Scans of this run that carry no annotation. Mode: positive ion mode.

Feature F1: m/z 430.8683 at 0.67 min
415.2168 10
414.1997 42
413.3050 16
413.1971 6
396.1856 6
395.2933 25
377.2816 9
367.2997 6
317.2310 4
297.2083 5
297.1319 82
280.1260 13
279.1214 24
264.1341 8
263.1260 10
159.1104 4
151.0739 5
147.0673 4
135.0830 5
134.0637 5
133.0636 100
119.0847 8
111.0453 4
105.0702 4

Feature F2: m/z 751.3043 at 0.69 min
751.3038 21
453.1676 9
437.1929 100
337.1044 18

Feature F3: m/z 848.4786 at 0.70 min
434.2448 31
433.2419 43
432.2382 31
417.2184 67
416.2154 100
415.2116 71
282.1419 5
281.1385 6
135.0801 4
120.0887 6
119.0854 14

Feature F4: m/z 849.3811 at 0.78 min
453.1671 7
437.1939 52
435.2477 15
435.1674 92
434.2442 29
433.2419 26
432.2380 13
418.2215 47
417.2183 100
416.2157 97
415.2119 51
282.1421 5
281.1382 6
120.0891 8
119.0854 16

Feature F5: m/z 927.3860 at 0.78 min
927.3847 67
867.3629 62
513.1799 100
453.1578 24

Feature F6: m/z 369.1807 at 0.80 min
369.1843 70
352.2729 4
313.1197 100
257.0561 12
175.0158 7
83.0505 11

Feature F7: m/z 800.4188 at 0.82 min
800.4128 28
432.2368 30
415.2116 100
386.2100 32
369.1821 57
313.1194 11
281.1387 6
119.0851 10

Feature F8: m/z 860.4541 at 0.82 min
860.4526 30
446.2518 62
432.2371 6
429.2267 100
415.2110 19
119.0855 6

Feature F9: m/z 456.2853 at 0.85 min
439.3370 17
421.3259 15
403.3201 12
397.2050 5
385.3152 5
375.3267 6
156.1380 8
119.0853 7
88.1134 100
59.0631 15

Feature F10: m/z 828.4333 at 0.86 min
828.4329 30
432.2389 12
415.2109 25
414.2275 100
397.2012 93
263.1280 19
119.0859 14

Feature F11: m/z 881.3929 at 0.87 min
881.3918 40
467.1831 100
466.2275 8
465.2197 4
453.1673 28
437.1930 4

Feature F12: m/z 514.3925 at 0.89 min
514.3918 20
497.3728 12
454.1723 4
415.2119 90
371.2290 4
281.1374 7
135.0805 10
119.0857 36
100.1133 100
83.0876 8

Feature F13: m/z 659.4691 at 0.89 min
659.4654 36
624.4596 7
599.2975 11
459.1848 14
459.1666 13
438.2003 12
437.1984 100
432.2305 9
416.2164 9
415.2196 40
415.1971 6
245.2665 44
244.2636 22
203.1556 11
119.0874 15

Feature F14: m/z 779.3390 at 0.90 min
779.3472 29
481.2122 4
437.1943 100
365.1363 79

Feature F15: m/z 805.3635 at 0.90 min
437.1932 100
421.2073 12
407.1835 7
391.1890 35

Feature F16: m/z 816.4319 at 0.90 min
816.4350 31
474.2835 4
432.2373 31
415.2121 100
402.2284 27
385.2013 40
281.1370 6
251.1278 44
133.0656 9
119.0854 9

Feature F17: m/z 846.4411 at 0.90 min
846.4453 21
432.2393 36
415.2121 100
281.1384 8
119.0860 8

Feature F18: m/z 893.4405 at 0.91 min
893.4460 32
495.2164 5
479.2403 100
437.1919 10

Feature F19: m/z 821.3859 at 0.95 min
821.3819 54
479.2400 4
453.1659 12
437.1928 98
407.1825 100

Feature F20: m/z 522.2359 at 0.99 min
522.2394 31
505.2201 30
449.1509 100
393.0871 39
337.0246 11
260.9911 5

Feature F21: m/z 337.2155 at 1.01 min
337.2127 100
319.3083 1
319.2603 1
279.0873 2
277.1800 2
254.1611 3
254.1409 2
237.1671 1
236.1552 2
216.9501 4
203.1391 2
197.1163 1
195.0756 1
194.1286 2
187.1106 7
159.1181 6
157.0972 1
142.0817 3
133.0649 18
119.0865 4
105.0664 1
103.0586 1
88.1140 1
84.0824 5
83.0600 1
59.0620 13

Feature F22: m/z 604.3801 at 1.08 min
604.3800 100
560.1277 3
531.2781 9
506.2578 4
505.2288 4
501.1642 4
475.2476 4
475.2192 8
415.2134 4
413.2715 4
281.2428 1
263.1686 27
208.1753 2
207.0993 7
177.1304 7
163.0771 1
119.0828 2
102.1307 2
100.1174 3

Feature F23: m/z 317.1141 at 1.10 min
317.1155 100
300.2621 30
282.2527 48
264.2413 10
256.9662 12
254.2597 4
246.2311 9
236.2491 4
214.9537 2
180.1874 2
152.1483 2
149.1356 3
124.1170 3
110.1094 3
109.1010 2
98.9790 2

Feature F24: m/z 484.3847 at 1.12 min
484.3878 100
467.3627 57
449.3613 24
431.3497 21
421.3645 11
413.3448 14
407.3663 4
403.3600 14
397.2051 4
389.3383 7
327.2055 19
229.2164 4
177.1097 6
133.0860 9
89.0616 5
88.1132 81
88.0777 5

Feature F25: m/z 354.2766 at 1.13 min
354.2761 48
337.2702 17
337.2294 5
337.1848 21
337.1509 5
295.1563 4
207.1083 7
189.1406 5
187.1127 8
159.1220 8
154.0824 4
88.1132 100
59.0613 4

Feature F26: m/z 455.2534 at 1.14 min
455.2501 100
419.3508 3
119.0862 3
59.0630 52

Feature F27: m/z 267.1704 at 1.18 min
249.1795 12
249.1123 8
225.1341 15
211.1117 31
207.0972 7
192.0979 5
184.1810 9
184.1381 18
182.1337 7
166.1004 5
163.1103 5
155.0476 41
136.1051 4
133.0636 16
127.0860 4
124.0459 10
119.0859 4
98.9849 100

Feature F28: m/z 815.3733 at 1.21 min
815.3720 37
652.1705 4
542.3261 5
419.1828 100

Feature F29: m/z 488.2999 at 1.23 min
488.3020 100
471.3547 2
471.3283 11
471.2713 57
453.3836 4
435.3883 3
425.2334 6
415.2087 50
397.2118 3
391.3416 4
359.2088 3
337.1579 4
309.1710 10
291.1544 7
281.1367 7
249.1124 30
233.1177 6
231.1004 11
177.1288 4
175.1443 3
159.1161 3
141.0916 3
135.0801 14
133.0647 23
119.0849 31
74.0985 4

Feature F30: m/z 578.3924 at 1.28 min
578.3914 18
520.3374 100
502.3279 5
184.0719 12

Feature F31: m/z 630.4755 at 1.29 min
630.4772 100
613.4926 2
613.4469 6
572.3341 11
569.2111 1
542.3233 1
520.3544 1
459.2807 13
459.2422 1
309.1939 1
287.2597 1
265.1611 1
243.2293 1
184.0730 5
177.1089 2
133.0852 4
89.0612 2

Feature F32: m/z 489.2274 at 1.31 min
489.2279 100
472.2745 12
433.1056 1
431.1795 2
416.2180 10
415.2108 3
375.1151 2
250.1147 3
249.1126 4
135.0822 2
134.0655 2
133.0652 2
120.0905 1
119.0872 5
59.0629 32

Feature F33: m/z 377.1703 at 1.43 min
377.1717 100
318.1858 3
317.1791 63
256.9661 14
159.1171 9

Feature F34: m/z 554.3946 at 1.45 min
554.3898 17
496.3392 100
478.3293 6
184.0733 24

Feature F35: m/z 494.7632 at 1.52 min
436.1829 56
436.1613 83
435.1696 100
375.1733 41
229.0015 77
184.0675 22
117.0172 6
88.1163 10

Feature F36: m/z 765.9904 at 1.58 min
765.9879 22
519.3248 9
518.3226 100
459.2480 23

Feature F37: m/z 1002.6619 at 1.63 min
1002.6497 100
992.6688 2
991.6675 18
754.9852 1
544.3297 2
534.2950 5
522.3508 1
519.3237 2
518.3193 15
497.3377 1
496.3372 7
459.2472 2
104.1075 1

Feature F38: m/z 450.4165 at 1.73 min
450.4162 100
433.1497 25
390.1643 4
321.0307 3
88.1130 67
59.0646 3

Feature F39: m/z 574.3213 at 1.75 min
574.3218 48
557.2929 100
492.3451 7
423.2204 11
421.2039 16
289.1476 4
119.0856 24

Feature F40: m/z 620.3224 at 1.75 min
620.3218 100
618.4079 1
618.3553 1
603.4412 1
560.3035 12
504.3138 1
504.2755 5
501.2252 2
465.1815 2
457.1961 3
445.1929 2
321.2222 1
321.1977 1
282.0404 1
184.0727 5
162.9455 1
118.9180 1
104.1083 3
88.1132 5
86.0956 1

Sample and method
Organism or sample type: Homo sapiens
Material: plasma
Treatment: rest
Method: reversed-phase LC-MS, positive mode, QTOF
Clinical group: healthy control
Study: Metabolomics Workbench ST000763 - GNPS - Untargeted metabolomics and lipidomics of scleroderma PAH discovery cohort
